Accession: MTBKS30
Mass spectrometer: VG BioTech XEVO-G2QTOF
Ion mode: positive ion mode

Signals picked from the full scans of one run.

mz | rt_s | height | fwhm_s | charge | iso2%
114.963 | 819 | 1.2e2 | 2 | - | -
182.964 | 819 | 1.8e2 | 4 | - | -
258.888 | 819 | 1.7e2 | 5 | - | -
142.953 | 819 | 1.1e2 | 3 | - | -
128.971 | 820 | 1.3e2 | 4 | - | -
184.957 | 820 | 1.2e2 | 4 | - | -
154.965 | 820 | 2.2e2 | 6 | - | -
117.937 | 821 | 2.4e2 | 6 | - | -
142.958 | 822 | 3.9e2 | 9 | - | -
131.970 | 822 | 1.5e2 | 6 | - | -
258.884 | 823 | 1.7e2 | 4 | - | -
156.965 | 823 | 1.8e2 | 8 | - | -
280.869 | 823 | 1.5e2 | 2 | - | -
131.928 | 824 | 1.2e2 | 6 | - | -
137.962 | 824 | 1.6e2 | 2 | - | -
154.994 | 824 | 1.1e2 | 4 | - | -
96.960 | 825 | 1.6e2 | 4 | - | -
100.931 | 825 | 2.6e2 | 6 | - | -
184.984 | 825 | 3.5e2 | 5 | - | -
263.865 | 825 | 1.6e2 | 4 | - | -
169.975 | 826 | 1.2e2 | 2 | - | -
171.992 | 826 | 1.1e2 | 3 | - | -
143.961 | 826 | 3.9e2 | 3 | - | -
97.970 | 826 | 2.8e2 | 4 | - | -
182.966 | 826 | 1.8e2 | 4 | - | -
145.954 | 827 | 1.8e2 | 15 | - | -
131.974 | 827 | 1.1e2 | 3 | - | -
111.966 | 827 | 1.6e2 | 2 | - | -
183.989 | 827 | 1.5e2 | 3 | - | -
136.952 | 828 | 3.6e2 | 11 | - | -
184.993 | 828 | 1.3e2 | 2 | - | -
182.957 | 828 | 1.1e2 | 3 | - | -
258.889 | 828 | 1.4e2 | 9 | - | -
131.932 | 828 | 1.3e2 | 1 | - | -
154.964 | 829 | 2.3e2 | 6 | - | -
161.968 | 829 | 1.9e2 | 15 | - | -
145.948 | 829 | 1.4e2 | 2 | - | -
117.934 | 829 | 3.6e2 | 10 | - | -
183.984 | 829 | 1.3e2 | 5 | - | -
156.960 | 830 | 1.7e2 | 5 | - | -
116.948 | 831 | 1.3e2 | 10 | - | -
154.970 | 832 | 1.4e2 | 5 | - | -
145.933 | 833 | 1.7e2 | 4 | - | -
223.065 | 833 | 1.3e2 | 2 | - | -
164.949 | 833 | 2.3e2 | 2 | - | -
161.971 | 833 | 1.7e2 | 2 | - | -
156.968 | 834 | 1.5e2 | 4 | - | -
154.989 | 834 | 1.5e2 | 7 | - | -
136.954 | 834 | 3.1e2 | 4 | - | -
246.862 | 834 | 1.6e2 | 1 | - | -
129.953 | 835 | 1.3e2 | 3 | - | -
131.930 | 835 | 2.0e2 | 3 | - | -
96.959 | 835 | 1.3e2 | 3 | - | -
107.953 | 836 | 1.9e2 | 3 | - | -
187.963 | 836 | 2.4e2 | 2 | - | -
154.967 | 836 | 1.7e2 | 4 | - | -
161.972 | 836 | 1.6e2 | 2 | - | -
154.964 | 837 | 1.4e2 | 3 | - | -
171.991 | 837 | 1.3e2 | 2 | - | -
100.932 | 837 | 1.3e2 | 5 | - | -
193.928 | 837 | 1.1e2 | 2 | - | -
153.131 | 838 | 1.2e2 | 3 | - | -
164.947 | 840 | 2.3e2 | 8 | - | -
116.946 | 841 | 1.3e2 | 2 | - | -
258.884 | 841 | 1.9e2 | 9 | - | -
100.930 | 842 | 2.2e2 | 7 | - | -
182.965 | 842 | 1.5e2 | 5 | - | -
153.127 | 842 | 1.2e2 | 4 | - | -
161.969 | 843 | 1.9e2 | 2 | - | -
142.958 | 843 | 3.7e2 | 3 | - | -
184.989 | 844 | 2.2e2 | 1 | - | -
96.960 | 844 | 1.8e2 | 2 | - | -
154.990 | 844 | 1.3e2 | 3 | - | -
172.979 | 844 | 1.4e2 | 3 | - | -
128.970 | 844 | 1.3e2 | 3 | - | -
100.932 | 844 | 1.5e2 | 7 | - | -
136.952 | 845 | 3.8e2 | 10 | - | -
146.933 | 845 | 1.3e2 | 3 | - | -
184.984 | 845 | 3.2e2 | 7 | - | -
154.963 | 845 | 1.8e2 | 3 | - | -
147.934 | 845 | 1.5e2 | 2 | - | -
116.945 | 845 | 1.2e2 | 2 | - | -
145.930 | 846 | 3.2e2 | 7 | - | -
186.981 | 846 | 1.7e2 | 1 | - | -
149.932 | 846 | 1.2e2 | 6 | - | -
97.968 | 846 | 3.0e2 | 5 | - | -
241.883 | 846 | 1.2e2 | 3 | - | -
97.970 | 846 | 2.0e2 | 3 | - | -
187.964 | 848 | 1.6e2 | 3 | - | -
182.960 | 849 | 1.6e2 | 7 | - | -
186.979 | 850 | 1.3e2 | 4 | - | -
131.927 | 850 | 1.2e2 | 4 | - | -
145.953 | 851 | 2.0e2 | 5 | - | -
263.869 | 851 | 1.4e2 | 2 | - | -
131.971 | 851 | 1.3e2 | 6 | - | -
96.963 | 851 | 1.4e2 | 2 | - | -
156.965 | 851 | 1.7e2 | 5 | - | -
164.950 | 851 | 1.2e2 | 3 | - | -
154.965 | 852 | 1.9e2 | 5 | - | -
128.968 | 853 | 1.7e2 | 1 | - | -
142.965 | 853 | 1.4e2 | 2 | - | -
116.946 | 853 | 1.2e2 | 4 | - | -
96.960 | 853 | 2.1e2 | 7 | - | -
161.969 | 853 | 1.5e2 | 4 | - | -
146.941 | 854 | 1.8e2 | 6 | - | -
263.865 | 854 | 1.2e2 | 3 | - | -
241.879 | 854 | 1.2e2 | 5 | - | -
187.959 | 854 | 1.1e2 | 7 | - | -
143.961 | 855 | 2.7e2 | 2 | - | -
139.962 | 855 | 3.9e2 | 6 | - | -
275.883 | 855 | 1.1e2 | 3 | - | -
117.937 | 855 | 2.1e2 | 5 | - | -
223.060 | 855 | 1.6e2 | 5 | - | -
100.931 | 855 | 1.2e2 | 3 | - | -
145.927 | 856 | 2.9e2 | 3 | - | -
154.965 | 856 | 2.4e2 | 4 | - | -
147.932 | 856 | 1.1e2 | 4 | - | -
131.928 | 857 | 1.1e2 | 7 | - | -
164.947 | 858 | 2.5e2 | 3 | - | -
156.965 | 858 | 1.8e2 | 7 | - | -
136.955 | 859 | 1.7e2 | 3 | - | -
136.946 | 859 | 1.4e2 | 6 | - | -
171.995 | 859 | 1.2e2 | 6 | - | -
258.888 | 859 | 1.2e2 | 5 | - | -
143.961 | 859 | 3.7e2 | 2 | - | -
128.972 | 859 | 1.2e2 | 4 | - | -
145.955 | 860 | 1.5e2 | 6 | - | -
136.951 | 860 | 2.1e2 | 2 | - | -
147.929 | 860 | 1.4e2 | 1 | - | -
184.985 | 861 | 3.1e2 | 5 | - | -
107.953 | 861 | 1.6e2 | 6 | - | -
163.942 | 861 | 3.5e2 | 2 | - | -
161.972 | 861 | 1.4e2 | 2 | - | -
139.963 | 862 | 1.6e2 | 3 | - | -
117.939 | 862 | 1.7e2 | 2 | - | -
147.930 | 864 | 1.3e2 | 1 | - | -
202.951 | 864 | 1.2e2 | 2 | - | -
275.887 | 864 | 1.1e2 | 1 | - | -
136.952 | 864 | 2.1e2 | 7 | - | -
156.968 | 864 | 1.9e2 | 2 | - | -
142.956 | 865 | 1.8e2 | 3 | - | -
187.963 | 865 | 1.2e2 | 8 | - | -
107.952 | 865 | 3.0e2 | 2 | - | -
140.997 | 865 | 1.3e2 | 5 | - | -
159.970 | 865 | 2.7e2 | 4 | - | -
117.933 | 868 | 3.2e2 | 5 | - | -
114.971 | 868 | 1.2e2 | 4 | - | -
145.956 | 868 | 2.1e2 | 5 | - | -
182.961 | 868 | 1.7e2 | 3 | - | -
149.932 | 868 | 1.4e2 | 3 | - | -
158.004 | 868 | 1.2e2 | 5 | - | -
107.949 | 868 | 3.1e2 | 11 | - | -
171.994 | 868 | 1.2e2 | 6 | - | -
184.985 | 869 | 1.8e2 | 3 | - | -
147.933 | 869 | 1.2e2 | 3 | - | -
186.981 | 869 | 2.2e2 | 2 | - | -
139.960 | 870 | 2.9e2 | 2 | - | -
133.952 | 870 | 1.1e2 | 2 | - | -
146.938 | 870 | 2.4e2 | 3 | - | -
136.948 | 870 | 1.2e2 | 1 | - | -
136.954 | 871 | 1.7e2 | 1 | - | -
117.936 | 871 | 3.0e2 | 2 | - | -
156.971 | 871 | 1.3e2 | 2 | - | -
149.931 | 871 | 1.2e2 | 4 | - | -
223.066 | 871 | 1.1e2 | 2 | - | -
100.935 | 872 | 1.1e2 | 1 | - | -
297.084 | 872 | 1.3e2 | 2 | - | -
184.988 | 872 | 1.7e2 | 5 | - | -
145.956 | 872 | 2.0e2 | 6 | - | -
142.964 | 873 | 2.6e2 | 2 | - | -
96.962 | 873 | 2.4e2 | 3 | - | -
187.962 | 873 | 1.6e2 | 2 | - | -
171.990 | 873 | 1.3e2 | 1 | - | -
202.948 | 873 | 1.1e2 | 5 | - | -
97.964 | 873 | 2.4e2 | 5 | - | -
146.936 | 873 | 2.1e2 | 2 | - | -
223.062 | 873 | 1.5e2 | 8 | - | -
184.978 | 873 | 1.1e2 | 4 | - | -
107.951 | 873 | 3.2e2 | 2 | - | -
99.966 | 873 | 1.2e2 | 2 | - | -
147.925 | 873 | 1.1e2 | 2 | - | -
156.969 | 874 | 1.4e2 | 7 | - | -
161.967 | 874 | 1.2e2 | 2 | - | -
96.961 | 875 | 2.8e2 | 4 | - | -
131.970 | 875 | 1.2e2 | 3 | - | -
139.963 | 877 | 3.6e2 | 8 | - | -
154.963 | 877 | 1.6e2 | 5 | - | -
193.927 | 877 | 1.3e2 | 4 | - | -
184.984 | 877 | 2.4e2 | 8 | - | -
156.964 | 878 | 2.4e2 | 2 | - | -
258.887 | 878 | 1.3e2 | 4 | - | -
112.956 | 878 | 1.1e2 | 4 | - | -
163.937 | 879 | 3.3e2 | 2 | - | -
147.927 | 879 | 1.4e2 | 2 | - | -
182.986 | 879 | 3.4e2 | 5 | - | -
96.960 | 879 | 2.0e2 | 2 | - | -
159.961 | 879 | 1.6e2 | 2 | - | -
153.126 | 879 | 1.5e2 | 2 | - | -
171.994 | 879 | 1.3e2 | 2 | - | -
97.969 | 880 | 3.1e2 | 2 | - | -
